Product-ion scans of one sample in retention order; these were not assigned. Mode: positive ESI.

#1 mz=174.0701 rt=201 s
peak 91.024 100
peak 174.070 37
peak 128.037 31
peak 116.035 29
peak 129.044 27
peak 131.059 15
peak 92.028 10
peak 103.026 9
peak 130.045 8
peak 115.025 8

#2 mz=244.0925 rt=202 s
peak 121.013 100
peak 122.034 90
peak 123.041 54
peak 94.035 39
peak 106.037 34
peak 227.088 14
peak 93.015 13
peak 226.081 11
peak 77.006 7
peak 78.997 7

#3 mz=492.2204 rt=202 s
peak 210.074 100
peak 211.071 39
peak 358.132 35
peak 207.074 30
peak 225.086 29
peak 94.036 26
peak 195.073 26
peak 346.145 24
peak 307.144 21
peak 238.080 20

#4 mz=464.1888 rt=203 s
peak 317.127 100
peak 343.131 50
peak 464.189 40
peak 189.046 26
peak 318.131 23
peak 239.090 22
peak 161.049 21
peak 238.082 20
peak 349.117 19
peak 344.134 18

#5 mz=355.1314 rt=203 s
peak 282.111 100
peak 217.067 54
peak 178.053 50
peak 135.054 45
peak 238.081 30
peak 189.070 27
peak 283.114 19
peak 250.118 17
peak 132.042 15
peak 147.067 15

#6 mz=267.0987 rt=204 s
peak 225.086 100
peak 118.038 50
peak 222.098 32
peak 121.025 21
peak 267.100 16
peak 226.089 16
peak 91.024 10
peak 122.033 9
peak 119.042 8
peak 92.020 7

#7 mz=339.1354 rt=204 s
peak 135.054 100
peak 201.071 97
peak 238.081 77
peak 106.038 43
peak 210.085 43
peak 200.063 32
peak 219.083 27
peak 130.039 26
peak 239.090 26
peak 233.090 26

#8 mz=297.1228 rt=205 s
peak 135.054 100
peak 238.082 27
peak 134.046 19
peak 210.085 15
peak 177.069 14
peak 183.071 11
peak 239.088 9
peak 136.057 9
peak 211.070 8
peak 119.034 6

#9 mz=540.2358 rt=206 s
peak 117.043 100
peak 179.028 15
peak 435.194 11
peak 159.062 11
peak 498.334 10
peak 118.047 9
peak 161.999 9
peak 130.025 8
peak 115.027 7
peak 233.044 7

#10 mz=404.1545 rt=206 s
peak 209.089 100
peak 162.033 59
peak 195.093 23
peak 210.092 19
peak 238.072 14
peak 197.089 14
peak 106.037 12
peak 283.072 12
peak 146.037 10
peak 135.020 9

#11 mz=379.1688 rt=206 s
peak 275.113 100
peak 231.084 57
peak 379.169 25
peak 173.074 21
peak 186.083 19
peak 276.117 16
peak 335.141 15
peak 172.066 11
peak 282.111 11
peak 230.076 10

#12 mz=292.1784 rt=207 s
peak 132.056 100
peak 290.235 34
peak 130.040 12
peak 206.087 11
peak 133.058 9
peak 178.066 8
peak 105.042 8
peak 188.076 6
peak 123.091 5
peak 150.069 5

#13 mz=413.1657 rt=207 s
peak 266.103 100
peak 223.070 26
peak 292.108 25
peak 237.074 19
peak 267.106 17
peak 298.095 17
peak 135.030 16
peak 263.103 15
peak 245.091 15
peak 413.167 15

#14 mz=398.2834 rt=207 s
peak 398.283 100
peak 396.268 19
peak 172.111 14
peak 272.172 10
peak 294.231 9
peak 282.111 9
peak 250.120 7
peak 211.111 7
peak 224.101 6
peak 312.244 5

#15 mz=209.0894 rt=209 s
peak 106.037 100
peak 165.048 51
peak 152.039 29
peak 209.088 28
peak 166.054 22
peak 77.007 18
peak 104.021 14
peak 105.018 11
peak 167.064 8
peak 78.014 8

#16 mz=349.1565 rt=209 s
peak 245.101 100
peak 159.057 68
peak 172.066 36
peak 349.156 24
peak 173.073 19
peak 246.104 15
peak 160.062 10
peak 200.100 7
peak 87.013 4
peak 132.043 4

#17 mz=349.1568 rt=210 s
peak 245.101 100
peak 159.057 54
peak 172.066 38
peak 349.157 21
peak 173.073 16
peak 246.104 16
peak 200.099 12
peak 160.062 8
peak 263.140 5
peak 132.043 4

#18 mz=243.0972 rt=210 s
peak 89.008 100
peak 135.030 38
peak 213.084 26
peak 77.006 13
peak 122.034 12
peak 183.071 11
peak 243.097 11
peak 90.013 9
peak 94.035 9
peak 195.072 9

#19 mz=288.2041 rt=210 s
peak 84.997 100
peak 288.204 15
peak 144.078 11
peak 229.127 9
peak 163.126 5
peak 86.001 4
peak 187.129 4
peak 105.042 4
peak 215.125 3
peak 145.078 3

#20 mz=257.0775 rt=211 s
peak 109.037 100
peak 120.018 39
peak 121.025 33
peak 136.051 31
peak 93.027 19
peak 106.037 18
peak 108.017 18
peak 122.033 17
peak 105.006 16
peak 136.014 12

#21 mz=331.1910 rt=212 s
peak 144.057 100
peak 146.036 22
peak 188.050 14
peak 145.060 11
peak 132.056 10
peak 171.070 8
peak 217.079 5
peak 118.038 4
peak 130.041 3
peak 246.112 3

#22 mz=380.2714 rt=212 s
peak 292.215 100
peak 378.256 93
peak 274.203 39
peak 293.218 20
peak 380.268 10
peak 87.013 7
peak 275.207 7
peak 145.053 5
peak 246.207 4
peak 294.222 3

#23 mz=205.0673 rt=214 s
peak 131.024 100
peak 103.025 53
peak 141.046 32
peak 159.058 18
peak 120.019 16
peak 91.024 15
peak 131.060 15
peak 132.027 10
peak 129.044 10
peak 92.019 8

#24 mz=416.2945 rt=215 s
peak 104.042 100
peak 86.029 74
peak 87.014 68
peak 414.276 46
peak 314.114 44
peak 228.073 31
peak 413.274 29
peak 343.123 28
peak 315.105 28
peak 244.140 23

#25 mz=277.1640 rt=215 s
peak 173.074 100
peak 146.060 16
peak 174.077 13
peak 277.164 8
peak 172.067 3
peak 192.156 3
peak 147.064 2

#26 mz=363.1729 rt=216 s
peak 259.117 100
peak 173.074 59
peak 186.083 56
peak 363.173 23
peak 187.090 21
peak 260.121 17
peak 214.116 10
peak 174.079 10
peak 172.066 5
peak 200.100 4

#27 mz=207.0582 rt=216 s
peak 120.018 100
peak 92.019 59
peak 161.049 28
peak 121.025 19
peak 94.035 18
peak 65.005 14
peak 77.006 9
peak 122.033 9
peak 93.026 8
peak 105.016 5

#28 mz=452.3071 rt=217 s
peak 345.159 100
peak 214.117 80
peak 272.126 74
peak 449.214 73
peak 259.117 69
peak 450.216 67
peak 452.307 59
peak 346.163 55
peak 273.131 33
peak 156.054 30

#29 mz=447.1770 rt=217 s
peak 345.159 100
peak 272.126 48
peak 214.116 48
peak 259.118 47
peak 346.164 21
peak 360.188 19
peak 300.159 18
peak 273.132 18
peak 326.118 15
peak 286.143 13

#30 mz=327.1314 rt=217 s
peak 94.035 100
peak 119.034 51
peak 206.075 33
peak 121.049 27
peak 106.038 24
peak 118.026 24
peak 122.033 23
peak 210.083 23
peak 311.093 19
peak 160.064 19

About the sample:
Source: Agaricus semotus
Acquired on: impact HD
Study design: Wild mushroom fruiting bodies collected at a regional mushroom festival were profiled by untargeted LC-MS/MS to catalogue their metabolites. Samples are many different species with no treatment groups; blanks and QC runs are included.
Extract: methanol
Setting: wild collected, mushroom festival, rural
Material: mushroom fruiting body tissue
Dataset: Mount Pisgah Mushrooms 2019 Samples
